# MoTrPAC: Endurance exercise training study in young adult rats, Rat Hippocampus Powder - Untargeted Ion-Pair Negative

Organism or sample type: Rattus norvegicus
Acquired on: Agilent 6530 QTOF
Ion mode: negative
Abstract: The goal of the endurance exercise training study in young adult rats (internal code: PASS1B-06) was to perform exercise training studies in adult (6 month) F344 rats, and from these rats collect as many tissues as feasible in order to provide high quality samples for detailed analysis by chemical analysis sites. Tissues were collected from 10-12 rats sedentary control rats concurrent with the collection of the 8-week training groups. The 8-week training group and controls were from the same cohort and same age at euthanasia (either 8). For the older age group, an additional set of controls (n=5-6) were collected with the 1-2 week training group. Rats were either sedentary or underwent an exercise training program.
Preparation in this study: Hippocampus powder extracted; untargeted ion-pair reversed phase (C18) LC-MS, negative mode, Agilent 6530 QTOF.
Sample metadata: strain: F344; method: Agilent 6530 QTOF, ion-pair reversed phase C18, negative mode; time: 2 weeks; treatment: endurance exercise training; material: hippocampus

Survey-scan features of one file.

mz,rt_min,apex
572.332,15.64,1.4e3
130.945,15.64,1.4e3
711.284,15.64,1.2e3
714.257,15.64,1.0e3
929.516,15.64,9.6e2
842.480,15.64,9.6e2
983.648,15.64,9.4e2
905.516,15.64,9.2e2
925.605,15.66,3.0e3
361.236,15.66,2.9e3
1032.564,15.66,2.7e3
364.211,15.66,2.3e3
629.279,15.66,2.3e3
736.407,15.66,1.4e3
965.534,15.66,1.0e3
874.503,15.66,9.8e2
708.308,15.66,9.5e2
634.338,15.67,2.2e3
626.304,15.67,1.9e3
433.275,15.67,1.6e3
446.216,15.67,1.4e3
571.336,15.69,2.4e3
564.367,15.69,2.2e3
568.355,15.69,2.1e3
626.338,15.69,1.6e3
390.303,15.69,1.1e3
699.386,15.69,8.8e2
567.343,15.71,3.0e3
923.525,15.72,1.2e3
912.486,15.72,9.2e2
618.301,15.74,8.8e2
480.310,15.76,2.7e3
952.403,15.76,2.3e3
540.367,15.76,2.2e3
828.792,15.76,9.5e2
543.341,15.77,3.7e3
925.264,15.77,2.0e3
805.443,15.77,1.9e3
628.323,15.77,9.6e2
1124.207,15.79,1.1e3
416.312,15.79,9.8e2
670.330,15.81,2.7e3
464.313,15.81,2.3e3
755.308,15.81,2.2e3
583.377,15.81,2.0e3
472.005,15.81,1.4e3
465.319,15.82,1.4e3
267.233,15.82,9.7e2
992.506,15.82,8.5e2
610.373,15.84,1.9e3
566.383,15.84,1.9e3
414.226,15.84,1.2e3
896.491,15.84,9.1e2
932.526,15.84,9.0e2
569.358,15.86,3.2e3
329.250,15.86,2.3e3
1032.368,15.86,1.5e3
1040.038,15.86,1.3e3
112.985,15.86,1.0e3
1039.231,15.86,9.7e2
981.951,15.86,9.4e2
701.400,15.87,1.6e3
877.501,15.87,1.3e3
886.565,15.87,1.0e3
646.370,15.87,9.6e2
596.356,15.91,2.3e3
305.249,15.91,2.0e3
712.440,15.91,1.5e3
904.550,15.91,1.2e3
390.226,15.91,1.2e3
949.533,15.91,1.1e3
545.283,15.92,1.3e3
651.078,15.92,1.0e3
399.321,15.92,8.8e2
715.417,15.94,2.5e3
1160.132,15.94,2.3e3
552.352,15.94,2.3e3
209.948,15.94,8.7e2
905.196,15.96,3.5e3
990.174,15.96,3.2e3
1075.153,15.96,2.3e3
231.944,15.96,1.6e3
283.265,15.96,1.4e3
905.513,15.96,1.3e3
999.219,15.96,8.5e2
562.313,15.97,3.4e3
562.354,15.97,1.8e3
574.334,15.97,1.5e3
415.308,15.97,1.4e3
898.511,15.97,1.2e3
647.288,15.97,1.2e3
1173.626,15.97,1.0e3
1003.676,15.99,1.9e3
558.325,15.99,9.5e2
749.359,16.01,1.5e3
1088.652,16.01,1.5e3
1051.515,16.01,1.2e3
852.503,16.01,9.3e2
1193.694,16.02,3.5e3
501.242,16.02,2.0e3
